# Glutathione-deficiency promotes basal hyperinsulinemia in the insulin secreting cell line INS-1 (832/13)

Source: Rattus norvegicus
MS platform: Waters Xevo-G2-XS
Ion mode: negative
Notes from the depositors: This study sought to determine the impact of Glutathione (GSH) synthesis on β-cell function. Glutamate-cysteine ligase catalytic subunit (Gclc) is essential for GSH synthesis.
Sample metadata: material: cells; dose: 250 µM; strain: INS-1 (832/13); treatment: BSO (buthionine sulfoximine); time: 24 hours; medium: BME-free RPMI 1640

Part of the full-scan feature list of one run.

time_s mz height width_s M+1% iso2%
42 341.271 2.8e4 1 - -
42 378.167 2.7e4 2 - -
42 241.996 2.3e4 1 - -
42 802.546 2.1e4 2 - -
42 399.313 2.1e4 1 - -
42 230.050 2.1e4 2 - -
42 197.154 1.9e4 2 - -
42 355.284 1.6e4 2 - -
42 373.143 1.4e4 2 - -
42 377.200 9.4e3 1 - -
42 353.268 9.3e3 2 - -
42 242.994 9.2e3 1 - -
42 367.285 6.0e3 3 - -
43 391.225 7.4e4 2 - -
43 313.237 4.1e4 2 - -
43 417.239 3.8e4 1 - -
43 252.107 3.4e4 1 - -
43 597.295 3.3e4 1 - -
43 400.180 2.9e4 1 - -
43 379.154 2.6e4 1 - -
43 351.182 1.4e4 2 - -
43 599.306 1.3e4 2 - -
43 463.225 1.2e4 2 - -
43 421.330 1.2e4 1 - -
43 381.231 8.7e3 4 - -
43 122.974 6.4e3 2 - -
43 683.508 6.4e3 1 - -
43 323.221 3.6e4 2 - -
43 367.144 3.5e4 1 - -
43 341.160 3.2e4 2 - -
43 319.227 2.4e4 2 - -
43 402.302 2.0e4 1 - -
43 347.237 1.9e4 1 - -
43 705.469 1.5e4 4 - -
43 183.138 1.3e4 1 - -
43 371.275 1.1e4 2 - -
43 333.219 1.1e4 1 - -
43 913.606 9.7e3 3 - -
43 482.294 7.8e4 1 - -
43 547.321 7.7e4 2 - -
43 519.148 6.4e4 1 - -
43 305.188 5.7e4 1 - -
43 129.054 4.3e4 1 - -
43 693.469 3.8e4 2 - -
43 447.289 3.6e4 1 - -
43 531.271 3.1e4 3 29 -
43 192.114 2.8e4 2 - -
43 262.094 2.6e4 2 - -
43 549.331 2.5e4 2 - -
43 181.994 1.8e4 2 - -
43 433.329 1.6e4 1 - -
43 207.138 1.3e4 3 - -
43 407.252 1.3e4 2 - -
43 215.165 1.1e4 1 - -
43 359.164 9.5e3 2 - -
43 394.159 7.6e3 2 - -
44 434.211 3.8e4 1 - -
44 543.420 3.8e4 2 - -
44 187.133 3.4e4 1 - -
44 177.090 3.1e4 2 - -
44 243.195 3.1e4 2 - -
44 427.321 2.9e4 2 - -
44 356.280 2.6e4 2 - -
44 651.868 2.6e4 1 84 -
44 964.704 2.5e4 1 56 -
44 287.038 2.4e4 2 - -
44 184.000 2.1e4 1 - -
44 910.625 2.0e4 2 62 -
44 411.344 1.9e4 1 - -
44 235.168 1.9e4 1 - -
44 425.359 1.8e4 2 - -
44 173.118 1.7e4 1 - -
44 384.310 1.6e4 1 - -
44 646.176 1.3e4 2 - -
44 314.242 9.5e3 2 - -
44 561.314 8.2e3 2 - -
44 922.656 7.0e4 1 53 -
44 872.634 5.4e4 2 52 -
44 898.648 4.4e4 2 - -
44 315.253 4.2e4 2 - -
44 180.066 4.0e4 3 - -
44 896.639 3.2e4 3 - -
44 439.341 3.1e4 3 - -
44 904.612 2.6e4 3 75 -
44 938.684 2.5e4 1 74 -
44 836.551 2.4e4 3 - -
44 920.634 2.2e4 2 - -
44 342.264 2.2e4 2 - -
44 528.272 1.9e4 2 - -
44 918.620 1.8e4 3 - -
44 897.631 1.7e4 2 - -
44 749.028 1.3e4 1 - -
44 507.276 1.3e4 2 - -
44 329.245 1.3e4 4 - -
44 506.321 1.2e4 3 - -
44 383.316 9.5e3 3 - -
44 707.480 7.4e3 4 - -
44 890.594 8.0e4 4 54 -
44 722.784 7.4e4 1 - -
44 746.793 7.1e4 1 - -
44 788.813 7.0e4 1 - -
44 735.497 6.5e4 2 - -
44 509.287 6.4e4 3 28 -
44 894.622 6.3e4 4 46 -
44 303.231 4.5e4 2 - -
44 808.580 3.0e4 4 - -
44 849.573 2.7e4 5 - -
44 462.298 2.1e4 3 - -
44 708.497 2.0e4 2 - -
44 906.632 2.0e4 2 - -
44 533.287 1.8e4 3 - -
44 511.301 1.5e4 3 - -
44 445.273 1.3e4 3 - -
44 706.474 9.0e3 5 - -
44 418.267 8.2e3 1 - -
45 766.820 7.7e4 3 - -
45 880.608 7.2e4 5 50 -
45 756.553 7.1e4 3 42 -
45 697.482 6.7e4 3 - -
45 698.496 6.6e4 2 - -
45 790.831 6.0e4 2 - -
45 754.537 4.7e4 3 41 -
45 695.466 4.5e4 4 69 -
45 669.452 2.4e4 3 - -
45 694.474 2.4e4 3 - -
45 738.784 2.1e4 1 - -
45 704.466 1.7e4 3 - -
45 765.027 1.1e4 1 - -
45 763.012 9.4e3 1 - -
45 699.497 8.3e4 3 - -
45 686.478 8.2e4 3 44 -
45 728.525 7.6e4 3 43 -
45 710.480 6.2e4 3 - -
45 702.507 5.8e4 3 34 -
45 660.461 1.8e4 3 - -
45 670.455 1.7e4 3 - -
45 684.464 1.3e4 3 - -
45 785.589 1.1e4 2 - -
45 676.495 9.0e3 3 - -
45 1012.804 5.0e3 2 - -
45 690.506 6.4e4 3 35 -
45 645.450 4.7e4 3 35 12
45 673.477 4.2e4 3 50 16
45 643.433 2.2e4 3 50 -
45 662.476 2.5e4 3 34 -
45 716.796 1.3e4 2 - -
45 617.423 9.5e3 3 41 -
46 1036.793 5.8e3 3 - -
46 277.216 5.6e3 7 - -
46 242.101 5.2e3 2 - -
47 76.968 2.4e4 6 - -
47 129.091 1.0e4 6 - -
48 247.039 7.0e3 3 - -
49 241.216 5.5e3 19 - -
49 1012.802 5.2e3 7 64 -
49 873.641 5.0e3 4 - -
49 143.228 3.4e4 3 - -
49 1062.813 7.1e3 10 - -
49 340.203 9.3e3 51 - -
49 1036.796 7.0e3 10 - -
49 1014.812 5.9e3 30 - -
49 280.235 5.3e3 8 - -
50 849.562 9.4e3 3 - -
50 158.060 8.0e3 7 - -
50 337.235 6.9e3 5 - -
50 167.978 6.7e3 8 - -
50 171.137 4.4e4 3 9 -
50 871.592 7.1e3 5 - -
51 1064.828 6.5e3 15 64 -
51 265.146 1.0e4 19 - -
52 311.168 4.7e4 84 - -
52 256.962 1.2e4 13 - -
52 661.519 5.8e3 5 - -
52 268.098 5.0e3 5 - -
52 821.542 3.4e4 6 - -
52 232.925 2.1e4 18 - -
53 135.970 4.9e3 36 - -
53 795.547 4.4e4 4 - -
53 914.686 6.9e3 7 55 -
53 966.715 5.4e3 3 51 29
53 248.970 1.4e4 4 - -
53 323.220 1.4e4 6 16 -
53 938.687 1.2e4 3 54 -
53 964.702 8.0e3 3 - -
53 239.125 7.8e3 3 - -
53 888.671 6.7e3 7 50 -
53 942.717 5.2e3 3 54 -
53 916.699 5.1e3 3 53 -
54 148.039 3.3e4 53 10 -
54 847.590 9.3e3 3 - -
55 116.927 2.8e4 58 - -
55 806.581 2.2e4 38 - -
55 237.090 7.8e3 18 - -
55 796.579 1.5e4 18 - -
56 295.264 1.7e4 15 - -
56 297.152 1.6e4 17 - -
56 312.171 8.3e3 85 - -
56 821.572 1.5e4 17 - -
56 269.249 9.0e3 34 - -
56 871.595 5.3e3 2 - -
